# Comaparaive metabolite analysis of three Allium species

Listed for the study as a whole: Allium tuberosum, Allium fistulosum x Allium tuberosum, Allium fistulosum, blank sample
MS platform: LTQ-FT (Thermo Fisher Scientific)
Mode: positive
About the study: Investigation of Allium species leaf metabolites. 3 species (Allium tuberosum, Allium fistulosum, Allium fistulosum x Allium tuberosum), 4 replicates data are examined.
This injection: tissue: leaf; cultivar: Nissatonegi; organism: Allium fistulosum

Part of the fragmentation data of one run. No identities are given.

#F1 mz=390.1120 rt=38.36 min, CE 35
164.108 14
164.946 16
270.195 12
307.911 100
321.219 11
321.994 17
344.102 47
346.416 40
349.326 16
362.198 14
371.224 62
372.298 91
375.013 20
376.007 28

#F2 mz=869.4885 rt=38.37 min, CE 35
271.091 34
490.172 13
557.342 15
724.176 15
725.429 71
781.028 32
790.013 15
794.569 24
795.362 15
814.672 20
819.124 100
823.036 39
850.917 35
860.204 18

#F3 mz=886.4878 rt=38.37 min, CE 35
589.936 9
596.766 25
606.498 18
661.558 14
663.938 32
702.336 10
714.200 14
717.701 14
765.544 12
832.662 16
837.472 100
860.758 33
866.901 25
868.468 15

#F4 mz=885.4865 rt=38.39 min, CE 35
415.103 44
602.828 50
661.222 32
663.346 100
664.206 74
673.971 48
689.440 49
723.115 54
738.820 60
767.085 33
796.489 42
836.827 71
868.548 31
870.208 52

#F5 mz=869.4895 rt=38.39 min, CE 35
271.259 30
293.139 18
382.395 24
414.941 35
543.275 18
577.104 39
589.936 20
593.647 18
615.988 40
723.288 37
725.263 100
831.958 17
835.882 17
851.479 21

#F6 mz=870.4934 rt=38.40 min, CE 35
272.965 52
415.223 100
619.030 39
698.638 53
719.952 38
724.319 67
725.847 52
726.613 55
752.851 57
797.149 53
809.909 40
823.544 74
839.677 70
852.797 41

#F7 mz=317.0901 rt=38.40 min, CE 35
131.095 24
136.912 14
173.130 32
219.230 15
227.014 78
244.890 17
261.029 61
275.113 25
280.299 39
288.058 14
298.294 100
299.166 33
307.900 17
308.912 35

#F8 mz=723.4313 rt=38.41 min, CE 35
251.189 9
253.253 100
271.154 60
379.330 15
396.693 9
397.362 16
399.314 11
415.211 32
417.154 8
433.264 16
576.756 10
577.371 20
579.341 66
705.479 10

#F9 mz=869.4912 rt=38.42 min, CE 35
253.302 100
271.227 62
378.325 26
397.111 57
415.310 100
577.206 39
688.209 28
725.312 79
775.119 44
790.489 40
823.074 36
825.123 29
835.042 63
851.617 38

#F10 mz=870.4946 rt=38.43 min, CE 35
253.260 39
271.163 100
398.401 39
415.340 68
578.283 45
714.562 39
724.171 34
725.300 90
726.320 77
823.890 37
824.526 31
838.433 32
851.281 54
852.178 47

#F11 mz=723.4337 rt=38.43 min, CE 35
251.173 6
253.208 100
255.268 9
271.165 59
379.297 9
397.245 17
399.280 10
415.343 21
417.377 7
433.110 15
576.554 5
577.398 25
579.313 67
704.413 5

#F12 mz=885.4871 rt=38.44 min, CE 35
415.371 69
499.894 40
516.363 54
646.748 26
661.974 82
664.248 76
690.571 37
722.899 44
737.984 62
764.336 57
826.692 28
836.492 42
868.892 100
870.703 33

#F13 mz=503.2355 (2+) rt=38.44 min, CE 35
281.073 36
298.703 5
367.443 4
397.168 8
401.671 7
413.151 3
429.356 8
434.084 5
457.405 4
471.124 14
484.780 19
486.071 6
487.051 100
488.264 18

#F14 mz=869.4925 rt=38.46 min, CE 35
253.231 83
271.112 100
397.375 24
415.399 64
561.373 26
576.617 36
577.411 33
722.813 25
723.523 35
725.214 87
818.391 31
823.688 23
838.773 26
851.275 27

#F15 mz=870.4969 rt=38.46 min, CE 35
254.281 67
271.089 46
283.343 45
292.970 44
415.475 48
416.425 49
618.195 84
724.298 81
725.278 64
726.167 100
824.275 44
849.904 68
851.883 54
860.100 70

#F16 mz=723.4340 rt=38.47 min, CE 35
253.213 100
255.179 9
271.239 51
379.341 6
381.381 7
397.344 16
399.307 7
415.372 28
417.299 10
433.273 9
577.431 21
579.356 75
704.397 7
705.354 5

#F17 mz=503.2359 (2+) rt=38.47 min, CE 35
264.989 8
281.077 100
298.591 6
322.174 5
341.007 5
411.341 5
415.074 10
459.235 6
470.949 6
484.684 5
485.313 19
487.089 68
487.933 15
494.392 10

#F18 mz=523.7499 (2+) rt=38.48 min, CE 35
283.138 50
409.292 20
419.175 36
450.965 72
452.135 32
462.165 20
471.616 30
476.960 29
491.885 22
505.057 100
506.398 45
507.111 37
509.154 23
514.104 20

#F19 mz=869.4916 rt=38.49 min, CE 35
253.288 41
271.183 50
293.139 12
396.217 12
397.264 34
399.406 16
414.425 12
415.184 100
577.316 49
722.460 22
723.338 29
725.055 36
837.779 15
850.468 28

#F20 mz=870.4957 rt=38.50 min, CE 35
253.255 40
271.194 100
415.247 59
416.231 75
457.977 45
577.085 44
580.577 38
723.986 37
726.305 55
824.147 85
832.130 35
838.461 39
852.456 33
854.366 47

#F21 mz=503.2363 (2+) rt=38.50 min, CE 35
220.983 12
265.079 6
281.148 52
340.930 9
395.522 9
415.052 10
417.435 9
443.208 12
456.725 9
472.079 13
484.948 26
485.578 7
486.964 100
487.992 14

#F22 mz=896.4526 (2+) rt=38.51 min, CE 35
397.365 6
630.264 6
667.983 5
740.650 16
741.404 5
813.905 100
823.154 5
849.320 5
862.176 6
869.258 14
922.078 5
923.301 7
1067.083 7
1127.800 13

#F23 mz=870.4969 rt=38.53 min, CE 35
253.235 100
380.019 67
399.449 36
415.266 100
416.219 44
436.507 96
577.993 54
723.634 44
724.373 37
725.946 93
756.853 35
824.625 43
835.111 40
852.496 100

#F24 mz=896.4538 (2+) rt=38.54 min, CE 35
397.459 3
630.355 6
667.954 12
723.195 5
741.037 27
776.301 5
813.959 100
862.419 4
869.288 18
922.060 6
923.313 4
1066.095 3
1067.172 3
1127.836 7

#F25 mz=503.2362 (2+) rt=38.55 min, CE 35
281.160 100
298.649 7
341.133 8
353.295 8
412.978 12
415.083 18
445.539 6
456.923 7
461.531 7
471.155 11
484.711 15
485.359 33
486.939 78
488.020 18

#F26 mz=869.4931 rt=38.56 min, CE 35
253.090 98
271.185 92
292.920 23
363.434 10
381.042 13
397.449 14
415.213 100
543.309 17
577.261 43
723.451 53
725.267 35
789.665 11
850.787 43
851.581 24

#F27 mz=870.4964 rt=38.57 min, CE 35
253.286 100
271.081 94
293.002 34
397.482 42
398.681 82
415.159 72
416.041 39
583.608 30
618.007 31
723.060 40
723.960 35
724.942 47
726.079 61
823.621 34

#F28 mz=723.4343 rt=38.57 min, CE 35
253.298 100
255.240 11
271.178 57
379.406 12
397.287 14
399.260 9
414.752 6
415.419 22
417.299 11
433.080 13
576.621 8
577.417 20
579.290 77
704.489 10

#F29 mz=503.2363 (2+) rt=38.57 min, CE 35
263.375 5
279.261 7
281.090 41
412.875 6
414.901 5
443.762 6
470.787 10
471.971 10
484.135 11
485.041 28
486.954 100
487.946 11
489.186 9
527.631 5

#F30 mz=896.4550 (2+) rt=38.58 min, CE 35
630.387 3
723.312 3
740.972 24
805.236 4
814.129 100
823.223 7
868.671 3
869.319 8
878.075 4
923.091 5
1056.488 3
1127.668 8
1128.363 5
1145.307 3
